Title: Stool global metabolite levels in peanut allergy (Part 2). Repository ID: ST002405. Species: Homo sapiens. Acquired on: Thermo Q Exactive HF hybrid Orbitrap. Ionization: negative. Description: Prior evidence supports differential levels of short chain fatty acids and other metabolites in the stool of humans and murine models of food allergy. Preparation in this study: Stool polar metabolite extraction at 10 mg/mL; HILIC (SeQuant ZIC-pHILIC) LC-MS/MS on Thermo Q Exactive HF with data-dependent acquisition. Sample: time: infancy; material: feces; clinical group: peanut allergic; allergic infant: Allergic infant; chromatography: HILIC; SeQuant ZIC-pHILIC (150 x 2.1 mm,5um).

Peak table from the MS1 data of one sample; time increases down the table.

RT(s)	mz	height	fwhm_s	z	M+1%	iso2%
220	164.035	1.2e5	18	-	-	-
220	393.265	1.1e5	17	-	-	-
220	209.082	1.1e5	8	-	-	-
220	259.109	1.1e5	16	-	-	-
220	198.077	9.7e4	8	-	-	-
220	127.076	8.1e4	17	-	-	-
222	137.024	1.9e5	12	-	-	-
222	166.054	1.8e5	10	-	-	-
222	193.050	1.0e5	11	-	-	-
222	282.080	7.9e4	11	-	-	-
222	111.019	7.0e4	31	-	-	-
222	353.136	6.7e4	6	-	-	-
224	130.087	3.4e5	31	-	-	-
224	115.076	2.3e5	14	-	-	-
224	144.045	1.6e5	14	-	-	-
224	151.039	1.4e5	13	-	-	-
224	165.017	9.0e4	7	-	-	-
224	85.065	7.7e4	8	-	-	-
224	180.060	7.5e4	13	-	-	-
224	156.066	5.9e4	10	-	-	-
224	107.049	5.8e4	9	-	-	-
224	196.061	5.5e4	9	-	-	-
224	324.087	5.1e4	12	-	-	-
224	98.024	5.1e4	17	-	-	-
224	89.008	4.5e4	9	-	-	-
226	242.082	1.5e5	64	-	-	-
226	172.110	1.3e5	12	-	-	-
226	491.263	1.0e5	24	-	-	-
226	624.340	7.4e4	12	-	-	-
226	490.241	6.4e4	19	-	-	-
226	102.055	5.3e4	14	-	-	-
226	140.071	5.2e4	9	-	-	-
226	96.958	5.0e4	11	-	-	-
228	299.150	1.6e5	53	-	-	-
228	361.129	1.6e5	28	-	-	-
228	236.622	1.3e5	8	-	-	-
228	229.050	1.1e5	17	-	-	-
228	180.114	7.9e4	11	-	-	-
228	235.170	6.6e4	30	-	-	-
228	243.183	6.4e4	24	-	-	-
228	226.018	5.2e4	9	-	-	-
228	176.071	4.9e4	16	-	-	-
228	281.249	4.9e4	10	-	-	-
228	179.035	4.8e4	11	-	-	-
228	117.018	4.6e4	5	-	-	-
228	468.214	4.4e4	10	-	-	-
229	84.008	3.1e5	20	-	-	-
229	187.061	1.9e5	21	-	-	-
229	172.139	1.9e5	23	-	-	-
229	115.039	1.2e5	6	-	-	-
229	147.044	9.8e4	16	-	-	-
229	90.027	7.1e4	27	-	-	-
229	350.161	5.4e4	12	-	-	-
229	174.102	5.2e4	8	-	-	-
231	453.322	1.9e5	50	-	-	-
231	151.039	1.8e5	19	-	-	-
231	113.988	1.5e5	5	-	-	-
231	172.057	1.4e5	33	-	-	-
231	164.020	1.0e5	13	-	-	-
231	145.050	9.9e4	18	-	-	-
231	173.082	9.6e4	20	-	-	-
231	116.071	8.6e4	18	-	-	-
231	342.098	8.4e4	15	-	-	-
231	90.970	6.9e4	26	-	-	-
231	94.029	5.6e4	15	-	-	-
231	89.039	5.5e4	15	-	-	-
232	208.010	1.0e5	31	-	-	-
232	96.969	8.9e4	26	-	-	-
232	165.017	7.8e4	18	-	-	-
232	415.188	7.0e4	17	-	-	-
232	91.039	6.3e4	7	-	-	-
232	123.901	5.7e4	12	-	-	-
232	393.156	4.3e4	18	-	-	-
233	93.000	5.2e4	9	-	-	-
233	233.155	4.9e4	17	-	-	-
233	138.019	4.8e4	9	-	-	-
235	166.054	2.4e5	98	-	-	-
235	101.077	2.2e5	6	-	-	-
235	182.082	6.1e4	18	-	-	-
235	484.336	5.9e4	21	-	-	-
235	274.111	4.7e4	22	-	-	-
235	208.061	4.6e4	13	-	-	-
236	73.028	9.2e4	24	-	-	-
236	194.081	7.6e4	9	-	-	-
236	180.114	6.5e4	12	-	-	-
238	111.019	8.3e4	30	-	-	-
238	127.076	6.5e4	7	-	-	-
238	89.008	5.7e4	31	-	-	-
238	116.934	4.7e4	7	-	-	-
239	164.021	1.0e5	9	-	-	-
239	311.666	6.5e4	7	-	-	-
239	166.978	5.1e4	6	-	-	-
239	93.018	4.6e4	11	-	-	-
241	106.040	1.6e5	8	-	-	-
241	92.058	1.3e5	9	-	-	-
241	196.045	9.1e4	24	-	-	-
241	172.991	7.5e4	13	-	-	-
241	147.045	6.4e4	9	-	-	-
241	174.986	5.8e4	18	-	-	-
242	74.990	6.1e4	19	-	-	-
